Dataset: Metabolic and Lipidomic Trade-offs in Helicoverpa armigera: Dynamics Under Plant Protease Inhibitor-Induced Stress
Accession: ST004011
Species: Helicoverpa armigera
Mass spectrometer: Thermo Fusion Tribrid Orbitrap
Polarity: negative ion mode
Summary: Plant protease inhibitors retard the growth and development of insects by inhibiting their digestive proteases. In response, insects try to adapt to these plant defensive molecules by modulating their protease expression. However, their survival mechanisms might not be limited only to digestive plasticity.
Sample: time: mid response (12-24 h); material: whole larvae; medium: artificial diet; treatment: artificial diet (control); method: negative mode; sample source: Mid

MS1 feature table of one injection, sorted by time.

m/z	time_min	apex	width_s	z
538.250	3.73	1.2e4	38	-
677.243	3.73	1.0e4	43	-
608.252	3.75	4.2e4	42	-
619.311	3.75	3.2e4	15	-
692.293	3.75	3.2e4	54	-
832.280	3.75	2.6e4	45	-
504.310	3.75	2.5e4	34	1
760.281	3.75	2.1e4	45	1
900.268	3.75	2.0e4	43	1
630.243	3.75	1.9e4	38	-
566.389	3.75	1.6e4	5	-
598.255	3.75	1.2e4	36	-
717.423	3.81	8.0e4	14	1
750.244	3.81	6.8e4	28	1
838.297	3.81	5.9e4	42	1
906.284	3.81	4.1e4	37	1
671.417	3.81	3.7e4	16	1
676.240	3.81	3.6e4	40	-
744.228	3.81	2.5e4	35	1
672.228	3.81	2.3e4	30	-
812.215	3.81	2.1e4	40	1
504.406	3.81	1.6e4	16	-
831.400	3.81	1.5e4	12	1
364.263	3.81	1.1e4	19	-
766.218	3.81	1.1e4	33	-
948.189	3.81	1.1e4	48	-
606.237	3.81	9.6e3	40	-
358.252	3.84	9.0e4	16	1
707.394	3.84	4.7e4	16	1
599.321	3.84	4.5e4	18	1
536.253	3.84	3.8e4	35	-
604.240	3.84	3.3e4	28	-
581.315	3.84	2.1e4	69	-
426.172	3.84	2.0e4	16	-
974.271	3.84	2.0e4	38	-
698.231	3.84	1.5e4	33	-
808.566	3.84	1.3e4	11	1
808.203	3.84	9.9e3	42	-
818.232	3.87	3.5e4	36	1
442.167	3.87	2.6e4	18	1
622.333	3.87	2.6e4	16	1
397.169	3.87	1.7e4	16	-
740.216	3.87	1.6e4	25	-
828.268	3.87	1.4e4	45	1
880.202	3.87	1.2e4	33	-
954.207	3.87	1.2e4	29	-
896.255	3.87	1.2e4	28	-
1042.258	3.87	1.1e4	38	-
385.271	3.87	9.9e3	16	-
734.413	3.87	9.2e3	18	1
886.219	3.90	2.3e4	33	1
329.047	3.90	2.2e4	14	-
257.212	3.90	1.9e4	25	-
401.086	3.90	1.9e4	14	-
690.322	3.90	1.6e4	16	1
673.231	3.90	9.3e3	35	-
350.270	3.93	4.8e4	14	1
525.335	3.93	1.3e4	24	-
337.200	3.96	3.4e4	24	1
569.296	3.96	3.1e4	18	1
363.215	3.96	2.3e4	21	-
405.187	3.96	1.2e4	23	-
479.248	3.96	1.2e4	16	-
1022.194	3.96	9.1e3	31	-
524.300	3.99	1.7e4	30	-
473.175	3.99	1.1e4	21	-
631.331	4.02	3.4e4	15	1
553.315	4.02	3.2e4	15	1
429.286	4.02	1.7e4	19	-
419.257	4.02	9.8e3	11	-
397.307	4.05	2.1e4	33	1
495.288	4.05	1.1e4	26	-
513.335	4.05	1.0e4	14	-
581.369	4.08	5.9e4	15	1
707.438	4.08	2.3e4	15	1
571.340	4.08	9.3e3	12	-
351.127	4.14	1.1e4	12	-
271.228	4.17	6.1e4	22	-
463.291	4.19	1.0e4	24	-
418.296	4.22	1.4e4	14	-
466.294	4.25	4.2e4	15	1
270.779	4.25	1.2e4	155	-
530.422	4.25	9.5e3	10	-
580.362	4.28	2.0e4	17	-
492.310	4.28	1.7e4	12	-
452.187	4.31	2.9e4	18	-
498.192	4.34	5.2e4	18	1
462.299	4.34	3.9e4	24	1
453.196	4.34	3.1e4	22	1
360.715	4.34	2.3e4	158	-
566.180	4.34	1.9e4	17	-
541.205	4.34	1.8e4	17	1
839.560	4.34	1.8e4	15	1
312.254	4.34	1.7e4	15	-
474.286	4.34	1.2e4	15	-
780.826	4.34	1.1e4	29	-
595.318	4.34	1.0e4	7	-
596.335	4.34	1.0e4	10	-
436.192	4.36	4.0e4	20	1
440.889	4.36	2.0e4	117	-
488.163	4.36	1.9e4	18	1
443.301	4.36	1.0e4	29	-
283.228	4.36	9.7e3	57	-
409.275	4.39	1.4e4	10	-
372.901	4.39	1.1e4	110	-
712.839	4.42	1.7e4	28	-
395.259	4.42	1.5e4	12	-
383.317	4.42	1.3e4	16	-
802.816	4.42	9.7e3	46	-
301.217	4.48	2.8e4	15	1
464.314	4.48	1.6e4	18	-
304.914	4.48	1.4e4	62	-
655.422	4.48	9.8e3	12	-
410.273	4.50	7.1e4	15	1
362.714	4.50	2.5e4	116	-
539.336	4.50	1.5e4	13	-
591.318	4.50	1.3e4	13	-
608.327	4.50	1.2e4	36	-
639.411	4.50	1.1e4	15	-
384.884	4.50	1.0e4	142	-
725.427	4.53	1.8e4	10	1
489.307	4.56	2.7e4	17	-
508.876	4.56	2.1e4	112	-
341.270	4.56	1.4e4	22	-
773.448	4.59	7.5e4	14	1
727.443	4.59	2.9e4	15	1
390.301	4.59	2.9e4	15	1
576.864	4.59	2.6e4	52	-
763.419	4.59	2.5e4	14	1
644.852	4.59	2.3e4	57	-
710.373	4.59	1.5e4	15	-
382.296	4.59	1.1e4	15	-
530.867	4.61	3.2e4	174	-
326.903	4.61	1.6e4	170	-
600.853	4.61	1.3e4	97	-
533.326	4.61	1.1e4	11	-
520.860	4.61	1.0e4	58	-
360.974	4.61	1.0e4	48	-
436.877	4.64	2.9e4	110	-
462.879	4.64	2.6e4	169	-
444.312	4.64	2.3e4	17	1
447.307	4.67	2.2e4	14	1
631.494	4.67	1.3e4	11	-
403.146	4.67	1.2e4	13	-
345.204	4.67	1.1e4	9	-
887.426	4.67	9.6e3	7	-
651.390	4.67	9.4e3	11	-
384.862	4.67	9.2e3	109	-
422.140	4.70	7.6e4	18	1
378.151	4.70	2.6e4	16	-
654.360	4.70	1.7e4	11	1
393.137	4.70	1.6e4	13	-
609.401	4.70	1.3e4	13	-
549.167	4.70	9.9e3	16	-
338.270	4.73	4.0e4	14	1
406.145	4.73	3.4e4	18	1
334.252	4.73	2.5e4	11	-
344.280	4.73	1.8e4	11	-
689.316	4.76	8.2e4	13	1
638.319	4.76	5.7e4	13	1
735.306	4.76	3.1e4	16	1
858.551	4.76	2.5e4	34	-
336.249	4.76	9.7e3	9	-
665.355	4.76	9.6e3	9	-
703.235	4.76	9.4e3	11	-
757.303	4.79	2.0e4	13	1
874.546	4.79	1.5e4	32	-
660.339	4.79	9.5e3	14	-
704.336	4.82	7.0e4	16	-
933.646	4.82	1.6e4	14	1
558.334	4.82	1.4e4	14	-
762.296	4.82	1.1e4	13	-
326.270	4.82	1.1e4	16	-
908.300	4.85	2.7e4	16	1
611.165	4.85	1.6e4	25	-
694.309	4.85	1.5e4	18	-
273.235	4.85	1.1e4	25	-
1044.275	4.85	1.1e4	14	-
854.519	4.85	1.0e4	29	-
772.325	4.88	4.7e4	18	1
759.386	4.88	3.3e4	16	1
837.402	4.88	3.1e4	16	1
745.454	4.88	2.8e4	16	1
724.413	4.88	2.4e4	18	-
859.554	4.88	1.5e4	32	-
437.258	4.88	1.2e4	21	-
626.321	4.88	1.2e4	16	-
875.549	4.88	1.1e4	27	-
738.346	4.88	1.1e4	18	-
830.283	4.88	9.2e3	18	-
719.522	4.91	4.1e4	30	-
701.464	4.91	2.4e4	16	-
856.535	4.91	2.2e4	29	1
543.178	4.91	1.8e4	25	1
356.206	4.91	1.0e4	29	-
747.141	4.91	9.3e3	20	-
726.443	4.91	9.1e3	16	-
701.399	4.94	3.6e4	12	-
475.190	4.94	3.2e4	21	1
739.455	4.94	1.8e4	16	1
